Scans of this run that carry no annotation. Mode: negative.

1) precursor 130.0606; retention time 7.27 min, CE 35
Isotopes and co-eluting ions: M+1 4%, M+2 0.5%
88.039 (100)

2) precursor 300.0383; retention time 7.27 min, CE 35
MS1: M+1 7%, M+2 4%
124.006 (100) | 175.023 (25) | 115.002 (17) | 79.956 (4)

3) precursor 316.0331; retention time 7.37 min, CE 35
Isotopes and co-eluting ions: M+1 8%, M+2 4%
124.006 (100)

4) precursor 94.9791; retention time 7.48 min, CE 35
76.968 (100) | 94.979 (50)

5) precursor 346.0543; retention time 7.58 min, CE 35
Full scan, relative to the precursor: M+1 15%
78.957 (100) | 96.968 (33) | 134.046 (17) | 150.979 (4) | 154.061 (4)

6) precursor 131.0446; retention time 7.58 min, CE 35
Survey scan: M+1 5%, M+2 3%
116.024 (100) | 90.970 (98) | 80.964 (84) | 103.001 (50) | 71.013 (50) | 74.975 (45) | 73.028 (38)

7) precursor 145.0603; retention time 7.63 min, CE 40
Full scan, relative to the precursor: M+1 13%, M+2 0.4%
103.058 (100) | 130.040 (31) | 129.037 (30) | 104.061 (23) | 102.054 (10)

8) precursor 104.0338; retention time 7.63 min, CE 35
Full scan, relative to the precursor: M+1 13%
72.008 (100) | 74.023 (91) | 104.034 (67) | 60.008 (41)

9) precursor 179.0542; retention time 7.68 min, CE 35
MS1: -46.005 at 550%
87.007 (100) | 179.054 (74) | 71.012 (59) | 136.039 (40) | 161.044 (35) | 90.922 (35) | 99.007 (33) | 113.892 (33) | 124.006 (31) | 68.978 (29)

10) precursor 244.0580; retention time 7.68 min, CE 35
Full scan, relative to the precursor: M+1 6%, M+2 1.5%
78.957 (100) | 96.968 (72) | 60.992 (62) | 95.960 (29) | 122.984 (25) | 152.010 (19)

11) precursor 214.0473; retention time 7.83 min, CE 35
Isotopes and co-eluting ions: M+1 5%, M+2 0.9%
140.010 (100) | 78.957 (61) | 214.048 (40) | 152.994 (25)

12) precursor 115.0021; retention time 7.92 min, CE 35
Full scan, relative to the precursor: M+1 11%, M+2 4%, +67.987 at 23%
71.012 (100) | 87.007 (9) | 72.016 (9) | 115.002 (8) | 68.994 (7) | 71.049 (5) | 59.013 (4)

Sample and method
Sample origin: Mus musculus
Mass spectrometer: Thermo Q Exactive Orbitrap
Time: embryonic day 12
Genotype: wild type dam
Treatment: 13C-glucose infusion of dam for 3 hours
Health: normal pregnancy (euglycemic)
Material: fetal brain
Sample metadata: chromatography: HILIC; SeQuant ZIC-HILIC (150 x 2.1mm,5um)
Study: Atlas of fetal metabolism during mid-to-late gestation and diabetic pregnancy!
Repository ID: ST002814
